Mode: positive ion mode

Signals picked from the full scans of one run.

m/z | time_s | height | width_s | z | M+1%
158.003 | 6 | 1.0e1 | 6 | - | -
146.939 | 6 | 9.1e0 | 5 | - | -
139.026 | 6 | 9.1e0 | 4 | - | -
236.942 | 8 | 1.0e1 | 7 | - | -
159.967 | 11 | 1.4e1 | 11 | - | -
163.942 | 11 | 1.0e1 | 4 | - | -
114.972 | 13 | 9.1e0 | 8 | - | -
143.964 | 13 | 1.9e1 | 6 | - | -
139.969 | 14 | 1.1e1 | 4 | - | -
111.029 | 14 | 1.0e1 | 5 | - | -
107.953 | 15 | 1.2e1 | 4 | - | -
145.932 | 18 | 2.6e1 | 3 | - | -
143.959 | 18 | 2.5e1 | 5 | - | -
142.964 | 18 | 1.4e1 | 6 | - | -
186.960 | 19 | 3.2e1 | 18 | - | -
139.024 | 19 | 1.1e1 | 7 | - | -
135.945 | 19 | 2.1e1 | 4 | - | -
111.023 | 19 | 1.0e1 | 3 | - | -
114.967 | 20 | 1.3e1 | 5 | - | -
143.960 | 21 | 2.0e1 | 6 | - | -
112.958 | 21 | 1.1e1 | 8 | - | -
128.950 | 22 | 3.9e1 | 4 | - | -
107.952 | 22 | 1.0e1 | 6 | - | -
145.934 | 25 | 2.8e1 | 3 | - | -
193.923 | 26 | 1.0e1 | 6 | - | -
128.954 | 28 | 3.6e1 | 8 | - | -
186.958 | 28 | 2.7e1 | 15 | - | -
135.944 | 30 | 1.3e1 | 11 | - | -
143.961 | 32 | 2.2e1 | 12 | - | -
102.091 | 32 | 1.1e1 | 4 | - | -
130.971 | 33 | 3.8e1 | 8 | - | -
128.952 | 33 | 3.6e1 | 9 | - | -
118.944 | 33 | 1.2e1 | 5 | - | -
114.969 | 33 | 1.1e1 | 9 | - | -
145.931 | 34 | 2.6e1 | 6 | - | -
146.944 | 34 | 1.0e1 | 5 | - | -
117.937 | 37 | 2.8e1 | 33 | - | -
107.951 | 37 | 1.2e1 | 8 | - | -
142.964 | 38 | 1.0e1 | 9 | - | -
146.167 | 41 | 2.4e1 | 3 | - | -
755.832 | 42 | 1.4e1 | 4 | - | -
296.945 | 42 | 4.5e1 | 3 | - | -
123.042 | 42 | 3.8e1 | 4 | - | -
105.004 | 42 | 3.5e1 | 3 | - | -
185.958 | 42 | 2.1e1 | 2 | - | -
703.787 | 42 | 1.9e1 | 3 | - | -
712.770 | 42 | 1.2e1 | 3 | - | -
170.071 | 42 | 1.1e1 | 3 | - | -
444.825 | 43 | 5.2e1 | 4 | - | -
412.917 | 43 | 5.2e1 | 2 | - | -
117.945 | 43 | 3.5e1 | 4 | - | -
411.919 | 43 | 3.4e1 | 3 | - | -
133.003 | 43 | 3.3e1 | 3 | - | -
130.019 | 43 | 2.7e1 | 4 | - | -
555.854 | 43 | 2.5e1 | 3 | - | -
233.921 | 43 | 1.6e1 | 4 | - | -
218.986 | 43 | 1.2e1 | 3 | - | -
369.867 | 43 | 1.2e1 | 3 | - | -
216.912 | 43 | 1.1e1 | 4 | - | -
100.024 | 43 | 4.4e1 | 4 | - | -
524.893 | 43 | 3.9e1 | 3 | - | -
265.933 | 43 | 3.6e1 | 2 | - | -
115.988 | 43 | 2.7e1 | 4 | - | -
149.956 | 43 | 2.7e1 | 4 | - | -
116.986 | 43 | 2.6e1 | 4 | - | -
245.870 | 43 | 1.7e1 | 3 | - | -
156.015 | 43 | 1.7e1 | 2 | - | -
588.819 | 43 | 1.4e1 | 4 | - | -
101.025 | 43 | 1.1e1 | 3 | - | -
215.912 | 44 | 3.8e1 | 3 | - | -
152.038 | 44 | 2.2e1 | 4 | - | -
151.951 | 44 | 2.2e1 | 3 | - | -
145.941 | 44 | 2.0e1 | 3 | - | -
302.904 | 44 | 1.8e1 | 4 | - | -
129.015 | 44 | 1.5e1 | 4 | - | -
105.965 | 44 | 1.9e1 | 2 | - | -
1283.403 | 47 | 5.3e1 | 2 | - | -
1502.297 | 47 | 5.2e1 | 3 | - | -
1182.456 | 47 | 5.1e1 | 4 | - | -
1586.278 | 47 | 4.6e1 | 3 | - | -
1436.343 | 47 | 5.2e1 | 3 | - | -
1520.307 | 47 | 5.1e1 | 2 | - | -
1268.418 | 47 | 4.8e1 | 3 | - | -
1456.307 | 47 | 4.8e1 | 3 | - | -
1534.284 | 47 | 4.8e1 | 3 | - | -
1518.303 | 47 | 4.2e1 | 3 | - | -
1385.345 | 48 | 4.9e1 | 2 | 1 | 137
1419.340 | 48 | 4.8e1 | 2 | - | -
720.609 | 48 | 4.5e1 | 3 | - | -
570.816 | 51 | 3.9e1 | 2 | - | -
321.943 | 51 | 2.3e1 | 2 | - | -
109.026 | 51 | 9.7e0 | 3 | - | -
445.018 | 51 | 9.1e0 | 2 | - | -
252.972 | 52 | 4.2e1 | 2 | - | -
203.055 | 52 | 3.6e1 | 4 | - | -
130.969 | 52 | 1.6e1 | 5 | - | -
222.997 | 52 | 1.2e1 | 2 | - | -
145.048 | 52 | 9.1e0 | 4 | - | -
285.016 | 53 | 2.2e1 | 4 | - | -
202.954 | 53 | 2.1e1 | 4 | - | -
159.053 | 54 | 4.5e1 | 2 | - | -
439.140 | 54 | 3.6e1 | 3 | - | -
1750.046 | 56 | 5.1e1 | 2 | - | -
503.210 | 56 | 4.5e1 | 4 | - | -
1396.414 | 56 | 3.5e1 | 3 | - | -
652.234 | 56 | 3.4e1 | 3 | - | -
157.016 | 56 | 2.3e1 | 7 | - | -
189.044 | 56 | 1.9e1 | 5 | - | -
109.029 | 57 | 4.8e1 | 3 | - | -
385.086 | 57 | 3.4e1 | 4 | - | -
187.108 | 57 | 3.0e1 | 3 | - | -
432.172 | 57 | 2.6e1 | 2 | - | -
225.021 | 57 | 2.5e1 | 3 | - | -
884.760 | 57 | 2.4e1 | 3 | - | -
157.013 | 57 | 2.4e1 | 7 | - | -
526.163 | 57 | 1.9e1 | 3 | - | -
1229.379 | 57 | 1.6e1 | 3 | - | -
740.175 | 57 | 4.9e1 | 3 | - | -
631.142 | 57 | 3.7e1 | 2 | - | -
367.100 | 57 | 2.7e1 | 3 | - | -
354.103 | 58 | 2.2e1 | 3 | - | -
397.044 | 58 | 3.5e1 | 7 | - | -
1239.180 | 58 | 1.7e1 | 3 | - | -
859.126 | 59 | 5.1e1 | 3 | - | -
265.018 | 59 | 3.7e1 | 3 | - | -
455.013 | 59 | 2.0e1 | 4 | - | -
368.003 | 59 | 1.9e1 | 4 | - | -
105.114 | 59 | 1.4e1 | 5 | - | -
306.004 | 59 | 2.6e1 | 5 | - | -
305.140 | 59 | 1.3e1 | 2 | - | -
495.014 | 60 | 4.5e1 | 8 | - | -
531.057 | 60 | 3.6e1 | 4 | - | -
499.113 | 60 | 2.2e1 | 4 | - | -
219.031 | 60 | 1.6e1 | 4 | - | -
143.036 | 60 | 1.2e1 | 2 | - | -
174.893 | 60 | 1.3e1 | 3 | - | -
460.196 | 61 | 4.4e1 | 3 | - | -
115.041 | 61 | 1.2e1 | 4 | - | -
652.934 | 61 | 1.0e1 | 4 | - | -
321.968 | 62 | 1.8e1 | 5 | - | -
128.957 | 62 | 1.0e1 | 3 | - | -
102.055 | 62 | 1.4e1 | 5 | - | -
497.022 | 62 | 1.3e1 | 8 | - | -
157.009 | 63 | 2.0e1 | 9 | - | -
231.971 | 63 | 1.4e1 | 5 | - | -
139.041 | 63 | 1.2e1 | 5 | - | -
174.889 | 63 | 1.0e1 | 5 | - | -
202.960 | 64 | 1.0e1 | 5 | - | -
348.068 | 64 | 2.6e1 | 8 | - | -
113.962 | 64 | 2.1e1 | 7 | - | -
366.121 | 64 | 1.1e1 | 3 | - | -
157.013 | 65 | 2.7e1 | 4 | - | -
229.973 | 65 | 1.4e1 | 6 | - | -
130.972 | 65 | 1.4e1 | 6 | - | -
543.116 | 66 | 3.3e1 | 5 | - | -
321.962 | 66 | 2.7e1 | 5 | - | -
259.964 | 66 | 1.6e1 | 4 | - | -
185.009 | 67 | 2.5e1 | 8 | - | -
334.973 | 67 | 1.6e1 | 4 | - | -
189.042 | 67 | 1.6e1 | 6 | - | -
231.969 | 67 | 1.0e1 | 3 | - | -
369.008 | 68 | 1.6e1 | 8 | - | -
115.041 | 68 | 1.2e1 | 5 | - | -
143.962 | 68 | 1.0e1 | 7 | - | -
277.030 | 69 | 5.3e1 | 6 | - | -
130.049 | 69 | 3.2e1 | 7 | - | -
148.058 | 70 | 2.5e1 | 5 | - | -
147.078 | 70 | 1.5e1 | 7 | - | -
189.039 | 70 | 1.2e1 | 3 | - | -
362.993 | 70 | 2.3e1 | 8 | - | -
276.120 | 71 | 3.7e1 | 4 | - | -
101.021 | 71 | 1.0e1 | 7 | - | -
114.970 | 74 | 1.5e1 | 8 | - | -
115.042 | 75 | 1.5e1 | 4 | - | -
277.107 | 75 | 3.9e1 | 2 | - | -
396.034 | 75 | 1.6e1 | 6 | - | -
117.936 | 75 | 1.4e1 | 5 | - | -
113.967 | 76 | 3.1e1 | 17 | - | -
365.101 | 76 | 3.6e1 | 11 | - | -
397.039 | 76 | 1.0e1 | 3 | - | -
152.057 | 77 | 3.2e1 | 5 | - | -
101.026 | 77 | 1.4e1 | 3 | - | -
460.202 | 78 | 2.2e1 | 5 | - | -
127.040 | 78 | 1.9e1 | 4 | - | -
383.088 | 78 | 1.2e1 | 3 | - | -
161.094 | 79 | 3.1e1 | 3 | - | -
115.037 | 79 | 1.6e1 | 3 | - | -
364.064 | 80 | 4.4e1 | 4 | - | -
128.953 | 81 | 3.3e1 | 19 | - | -
189.036 | 81 | 1.5e1 | 3 | - | -
259.961 | 81 | 1.0e1 | 6 | - | -
141.960 | 83 | 5.1e1 | 21 | - | -
242.991 | 83 | 4.9e1 | 5 | - | -
113.027 | 83 | 1.8e1 | 5 | - | -
117.937 | 83 | 1.4e1 | 8 | - | -
169.017 | 83 | 4.7e1 | 6 | - | -
302.972 | 84 | 1.5e1 | 3 | - | -
356.941 | 84 | 9.1e0 | 6 | - | -
175.028 | 85 | 1.2e1 | 7 | - | -
231.010 | 86 | 2.3e1 | 4 | - | -
130.967 | 86 | 3.0e1 | 20 | - | -
467.985 | 86 | 9.1e0 | 5 | - | -
104.055 | 87 | 3.0e1 | 5 | - | -
283.952 | 87 | 1.8e1 | 2 | - | -
348.074 | 87 | 4.1e1 | 10 | - | -
435.949 | 87 | 1.3e1 | 3 | - | -
145.013 | 87 | 1.2e1 | 6 | - | -
261.057 | 88 | 3.0e1 | 12 | - | -
303.966 | 88 | 1.5e1 | 4 | - | -
297.086 | 88 | 9.1e0 | 5 | - | -
463.980 | 89 | 4.0e1 | 4 | - | -
257.947 | 89 | 1.9e1 | 3 | - | -
444.964 | 89 | 1.8e1 | 4 | - | -
431.962 | 89 | 1.3e1 | 4 | - | -
212.947 | 89 | 1.0e1 | 3 | - | -
450.983 | 90 | 4.6e1 | 4 | - | -
338.091 | 90 | 2.6e1 | 3 | - | -
568.133 | 90 | 2.0e1 | 2 | - | -
322.586 | 90 | 1.6e1 | 3 | - | -
189.122 | 90 | 2.9e1 | 2 | - | -
674.185 | 90 | 1.0e1 | 3 | - | -
323.079 | 90 | 1.0e1 | 3 | - | -
335.946 | 91 | 3.3e1 | 4 | - | -
175.023 | 91 | 2.8e1 | 4 | - | -
263.957 | 91 | 2.9e1 | 4 | - | -
201.957 | 91 | 2.9e1 | 4 | - | -
514.119 | 92 | 1.2e1 | 4 | - | -
187.115 | 92 | 1.0e1 | 3 | - | -
166.076 | 94 | 2.0e1 | 6 | - | -
114.971 | 94 | 1.5e1 | 5 | - | -
261.051 | 94 | 2.0e1 | 2 | - | -
256.131 | 95 | 2.1e1 | 5 | - | -
117.933 | 95 | 1.3e1 | 4 | - | -
201.959 | 95 | 1.2e1 | 6 | - | -
247.047 | 95 | 9.9e0 | 3 | - | -
113.966 | 96 | 4.3e1 | 16 | - | -
130.967 | 96 | 3.2e1 | 10 | - | -
130.049 | 96 | 2.9e1 | 5 | - | -
170.080 | 97 | 2.1e1 | 4 | - | -
193.928 | 97 | 1.0e1 | 4 | - | -
228.970 | 99 | 4.1e1 | 4 | - | -
118.945 | 100 | 1.0e1 | 5 | - | -
182.077 | 100 | 1.8e1 | 5 | - | -
202.955 | 100 | 9.1e0 | 8 | - | -
143.962 | 101 | 2.1e1 | 13 | - | -
117.935 | 101 | 1.8e1 | 4 | - | -
514.126 | 101 | 1.7e1 | 7 | 1 | 35
145.931 | 101 | 1.8e1 | 10 | - | -
127.039 | 103 | 1.1e1 | 3 | - | -
114.968 | 103 | 1.1e1 | 3 | - | -
323.086 | 103 | 9.1e0 | 5 | - | -
121.066 | 103 | 1.7e1 | 5 | - | -
166.062 | 104 | 2.9e1 | 6 | - | -
261.063 | 104 | 1.4e1 | 7 | - | -
118.949 | 104 | 1.2e1 | 3 | - | -
112.958 | 104 | 1.0e1 | 10 | - | -
281.058 | 106 | 9.1e0 | 2 | - | -
182.084 | 107 | 1.7e1 | 4 | - | -
186.960 | 109 | 2.3e1 | 14 | - | -
696.080 | 110 | 1.7e1 | 4 | - | -
128.951 | 111 | 3.8e1 | 13 | - | -
205.039 | 112 | 2.1e1 | 3 | - | -
114.972 | 113 | 1.4e1 | 5 | - | -
205.118 | 113 | 1.1e1 | 3 | - | -
130.051 | 114 | 5.1e1 | 4 | 1 | 12
666.074 | 114 | 4.2e1 | 3 | - | -
189.958 | 114 | 3.9e1 | 5 | - | -
119.050 | 114 | 3.3e1 | 3 | - | -
275.562 | 114 | 2.9e1 | 4 | - | -
308.578 | 114 | 2.8e1 | 3 | - | -
261.059 | 114 | 2.7e1 | 2 | - | -
668.071 | 114 | 1.3e1 | 3 | - | -
299.070 | 114 | 1.2e1 | 4 | - | -
290.979 | 114 | 3.6e1 | 4 | - | -
269.159 | 114 | 3.5e1 | 3 | - | -
199.941 | 114 | 1.5e1 | 4 | - | -
259.041 | 115 | 3.9e1 | 3 | - | -
260.159 | 115 | 2.6e1 | 4 | - | -
111.020 | 116 | 1.2e1 | 4 | - | -
170.044 | 116 | 3.8e1 | 3 | - | -
142.049 | 116 | 1.7e1 | 3 | - | -
205.037 | 117 | 1.9e1 | 3 | - | -
169.015 | 117 | 2.7e1 | 4 | - | -
186.961 | 117 | 2.3e1 | 5 | - | -
357.214 | 119 | 1.2e1 | 4 | - | -
241.156 | 120 | 3.2e1 | 5 | - | -
139.026 | 121 | 9.1e0 | 9 | - | -
307.083 | 121 | 2.6e1 | 3 | - | -
153.077 | 121 | 1.6e1 | 3 | - | -
111.025 | 121 | 1.2e1 | 3 | - | -
128.953 | 124 | 3.7e1 | 9 | - | -
241.154 | 125 | 1.8e1 | 3 | - | -
186.956 | 125 | 2.0e1 | 6 | - | -
117.933 | 128 | 1.1e1 | 7 | - | -
171.030 | 128 | 2.6e1 | 3 | - | -
316.152 | 128 | 1.2e1 | 3 | - | -
143.962 | 129 | 1.1e1 | 5 | - | -
139.030 | 129 | 1.1e1 | 4 | - | -
384.010 | 131 | 1.9e1 | 3 | - | -
123.045 | 131 | 1.3e1 | 3 | - | -
132.100 | 131 | 1.3e1 | 4 | - | -
114.970 | 131 | 1.6e1 | 5 | - | -
112.959 | 131 | 1.4e1 | 5 | - | -
478.112 | 132 | 1.5e1 | 4 | - | -
186.960 | 133 | 2.8e1 | 11 | - | -
117.938 | 134 | 1.3e1 | 7 | - | -
202.961 | 134 | 1.0e1 | 4 | - | -
182.979 | 134 | 9.4e0 | 4 | - | -
111.021 | 134 | 2.2e1 | 14 | - | -
299.082 | 134 | 1.1e1 | 3 | - | -
275.109 | 136 | 4.5e1 | 2 | - | -
112.955 | 139 | 1.2e1 | 7 | - | -
140.044 | 139 | 1.6e1 | 3 | - | -
139.029 | 139 | 1.4e1 | 6 | - | -
109.029 | 139 | 9.8e0 | 5 | - | -
145.934 | 140 | 1.4e1 | 5 | - | -
159.963 | 142 | 1.1e1 | 6 | - | -
114.972 | 142 | 1.0e1 | 4 | - | -
297.099 | 143 | 1.1e1 | 6 | - | -
217.158 | 144 | 3.5e1 | 2 | - | -
271.074 | 144 | 1.3e1 | 3 | - | -
145.927 | 145 | 1.4e1 | 5 | - | -
305.122 | 146 | 4.4e1 | 3 | - | -
158.003 | 146 | 1.5e1 | 20 | - | -
111.981 | 147 | 1.4e1 | 3 | - | -
169.051 | 148 | 1.4e1 | 4 | - | -
115.968 | 149 | 1.6e1 | 8 | - | -
111.024 | 150 | 2.2e1 | 7 | - | -
117.939 | 150 | 1.1e1 | 6 | - | -
186.957 | 150 | 3.1e1 | 10 | - | -
145.934 | 151 | 1.4e1 | 3 | - | -
116.069 | 151 | 1.2e1 | 3 | - | -
186.961 | 153 | 2.5e1 | 9 | - | -
318.169 | 153 | 9.1e0 | 3 | - | -
112.961 | 153 | 1.6e1 | 16 | - | -
158.005 | 154 | 1.5e1 | 8 | - | -
131.051 | 154 | 4.6e1 | 4 | - | -
434.157 | 154 | 2.9e1 | 6 | - | -
103.056 | 154 | 2.7e1 | 2 | - | -
115.965 | 154 | 1.2e1 | 8 | - | -
107.047 | 154 | 1.1e1 | 3 | - | -
338.102 | 155 | 2.1e1 | 4 | - | -
156.972 | 156 | 1.0e1 | 5 | - | -
137.061 | 157 | 2.6e1 | 3 | - | -
338.106 | 157 | 1.6e1 | 3 | - | -
114.972 | 158 | 1.4e1 | 7 | - | -
390.192 | 159 | 9.1e0 | 4 | - | -
141.960 | 159 | 5.2e1 | 6 | - | -
384.113 | 160 | 4.1e1 | 2 | 1 | 33
308.092 | 160 | 2.8e1 | 3 | - | -
203.138 | 160 | 1.8e1 | 4 | - | -
158.008 | 161 | 1.5e1 | 8 | - | -
145.932 | 162 | 1.9e1 | 9 | - | -
139.025 | 163 | 1.7e1 | 3 | - | -
139.986 | 163 | 1.2e1 | 5 | - | -
111.987 | 163 | 1.1e1 | 3 | - | -
100.509 | 163 | 1.3e1 | 10 | - | -
308.095 | 164 | 4.9e1 | 5 | - | -
422.162 | 164 | 2.7e1 | 3 | - | -
186.958 | 164 | 2.5e1 | 7 | - | -
128.953 | 164 | 5.1e1 | 52 | - | -
112.016 | 164 | 9.9e0 | 5 | - | -
173.129 | 165 | 1.7e1 | 3 | - | -
159.963 | 165 | 1.2e1 | 3 | - | -
279.142 | 166 | 1.5e1 | 4 | - | -
115.965 | 167 | 1.4e1 | 10 | - | -
141.960 | 169 | 4.9e1 | 17 | - | -
193.929 | 170 | 1.1e1 | 6 | - | -
154.996 | 171 | 1.1e1 | 4 | - | -
139.023 | 171 | 9.1e0 | 7 | - | -
111.988 | 171 | 1.4e1 | 8 | - | -
219.051 | 172 | 5.1e1 | 4 | - | -
203.139 | 172 | 4.9e1 | 2 | - | -
233.149 | 172 | 3.7e1 | 3 | - | -
112.018 | 172 | 1.2e1 | 7 | - | -
145.936 | 173 | 1.5e1 | 7 | - | -
158.008 | 173 | 1.5e1 | 5 | - | -
186.959 | 174 | 3.1e1 | 22 | - | -
189.121 | 174 | 1.7e1 | 4 | - | -
110.020 | 175 | 9.8e0 | 12 | - | -
115.966 | 177 | 1.5e1 | 8 | - | -
342.207 | 177 | 1.4e1 | 3 | - | -
111.985 | 178 | 1.0e1 | 3 | - | -
169.976 | 179 | 1.2e1 | 5 | - | -
114.970 | 181 | 1.4e1 | 8 | - | -
158.007 | 181 | 1.4e1 | 12 | - | -
146.062 | 182 | 1.1e1 | 3 | - | -
298.101 | 183 | 4.9e1 | 3 | - | -
198.000 | 185 | 2.2e1 | 4 | - | -
206.045 | 185 | 1.3e1 | 3 | - | -
259.044 | 186 | 1.2e1 | 3 | - | -
112.016 | 186 | 1.0e1 | 15 | - | -
231.174 | 187 | 3.2e1 | 3 | - | -
229.157 | 188 | 3.3e1 | 7 | - | -
117.934 | 189 | 9.1e0 | 8 | - | -
154.991 | 190 | 1.4e1 | 5 | - | -
112.959 | 191 | 1.3e1 | 10 | - | -
117.962 | 192 | 9.3e0 | 6 | - | -
114.969 | 192 | 1.3e1 | 7 | - | -
263.148 | 192 | 9.1e0 | 5 | - | -
